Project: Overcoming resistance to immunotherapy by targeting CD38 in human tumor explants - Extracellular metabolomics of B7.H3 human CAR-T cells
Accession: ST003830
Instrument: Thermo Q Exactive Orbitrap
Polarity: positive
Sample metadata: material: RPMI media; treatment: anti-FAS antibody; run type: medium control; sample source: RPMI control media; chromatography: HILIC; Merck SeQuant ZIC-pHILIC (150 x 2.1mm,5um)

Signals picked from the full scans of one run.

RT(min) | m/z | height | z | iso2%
7.03 | 331.064 | 4.4e5 | - | -
7.03 | 219.098 | 3.6e5 | - | -
7.03 | 349.140 | 2.6e5 | - | -
7.05 | 244.118 | 1.2e6 | - | -
7.05 | 201.040 | 7.3e5 | - | -
7.05 | 181.053 | 4.9e5 | - | -
7.05 | 142.134 | 4.5e5 | - | -
7.05 | 201.074 | 4.0e5 | - | -
7.05 | 420.123 | 3.1e5 | - | -
7.05 | 257.124 | 2.6e5 | - | -
7.07 | 325.038 | 6.7e5 | - | -
7.07 | 344.070 | 3.9e5 | - | -
7.09 | 174.014 | 2.8e6 | 1 | -
7.09 | 302.121 | 2.1e6 | 1 | -
7.09 | 341.083 | 1.2e6 | - | -
7.09 | 253.067 | 1.1e6 | - | -
7.09 | 216.123 | 1.1e6 | - | -
7.09 | 539.148 | 6.9e5 | 1 | -
7.09 | 432.087 | 6.6e5 | - | -
7.09 | 384.113 | 5.6e5 | - | -
7.09 | 234.134 | 5.0e5 | - | -
7.09 | 451.132 | 4.5e5 | - | -
7.09 | 242.114 | 4.5e5 | - | -
7.09 | 382.110 | 4.0e5 | - | -
7.09 | 215.041 | 3.5e5 | - | -
7.09 | 294.094 | 3.2e5 | - | -
7.09 | 101.108 | 2.7e5 | - | -
7.10 | 141.066 | 2.5e6 | - | -
7.10 | 410.105 | 2.2e6 | 1 | -
7.10 | 143.082 | 1.3e6 | - | -
7.10 | 123.055 | 1.0e6 | - | -
7.10 | 84.045 | 1.0e6 | - | -
7.10 | 303.056 | 9.8e5 | - | -
7.10 | 171.077 | 9.4e5 | - | -
7.10 | 144.066 | 7.6e5 | - | -
7.10 | 369.112 | 6.1e5 | - | -
7.10 | 311.146 | 6.1e5 | - | -
7.10 | 322.089 | 5.6e5 | - | -
7.10 | 259.093 | 5.6e5 | - | -
7.10 | 152.032 | 5.5e5 | - | -
7.10 | 272.135 | 5.5e5 | - | -
7.10 | 180.066 | 5.1e5 | - | -
7.10 | 155.082 | 4.2e5 | - | -
7.10 | 307.115 | 4.0e5 | - | -
7.10 | 129.103 | 3.1e5 | - | -
7.10 | 188.092 | 3.1e5 | - | -
7.10 | 200.129 | 3.0e5 | - | -
7.10 | 247.093 | 2.9e5 | - | -
7.10 | 355.055 | 2.7e5 | - | -
7.12 | 192.075 | 1.4e6 | - | -
7.12 | 295.129 | 1.2e6 | - | -
7.12 | 198.076 | 1.1e6 | - | -
7.12 | 198.088 | 8.7e5 | - | -
7.12 | 175.108 | 8.5e5 | - | -
7.12 | 289.090 | 8.0e5 | - | -
7.12 | 136.043 | 6.8e5 | - | -
7.12 | 344.134 | 4.7e5 | - | -
7.12 | 286.033 | 4.2e5 | - | -
7.12 | 192.087 | 3.4e5 | - | -
7.12 | 96.068 | 3.4e5 | - | -
7.12 | 347.091 | 3.2e5 | - | -
7.12 | 406.244 | 3.1e5 | - | -
7.12 | 258.109 | 2.7e5 | - | -
7.14 | 126.103 | 7.3e5 | - | -
7.14 | 118.072 | 5.6e5 | - | -
7.14 | 260.124 | 5.4e5 | - | -
7.14 | 201.088 | 4.9e5 | - | -
7.14 | 323.107 | 4.7e5 | - | -
7.14 | 145.097 | 3.8e5 | - | -
7.14 | 154.050 | 3.8e5 | - | -
7.14 | 174.088 | 3.5e5 | - | -
7.14 | 72.084 | 3.4e5 | - | -
7.14 | 354.103 | 3.2e5 | - | -
7.14 | 152.082 | 2.8e5 | - | -
7.14 | 284.134 | 2.7e5 | - | -
7.16 | 157.061 | 1.7e6 | - | -
7.16 | 109.076 | 1.2e6 | - | -
7.16 | 395.098 | 1.2e6 | - | -
7.16 | 398.141 | 7.7e5 | - | -
7.16 | 72.079 | 6.1e5 | - | -
7.16 | 353.118 | 5.1e5 | - | -
7.16 | 184.072 | 4.9e5 | - | -
7.16 | 399.143 | 3.6e5 | - | -
7.16 | 125.084 | 3.2e5 | - | -
7.16 | 121.040 | 2.7e5 | - | -
7.18 | 119.084 | 2.4e6 | - | -
7.18 | 171.090 | 2.2e6 | 1 | -
7.18 | 283.117 | 1.2e6 | - | -
7.18 | 72.083 | 8.2e5 | - | -
7.18 | 356.218 | 8.0e5 | - | -
7.18 | 397.093 | 4.0e5 | - | -
7.18 | 114.055 | 4.0e5 | - | -
7.18 | 72.065 | 2.8e5 | - | -
7.18 | 142.086 | 2.6e5 | - | -
7.20 | 159.113 | 2.9e6 | - | -
7.20 | 96.081 | 2.4e6 | 1 | -
7.20 | 170.118 | 1.4e6 | - | -
7.20 | 267.123 | 1.0e6 | - | -
7.20 | 402.213 | 9.0e5 | - | -
7.20 | 160.043 | 4.1e5 | - | -
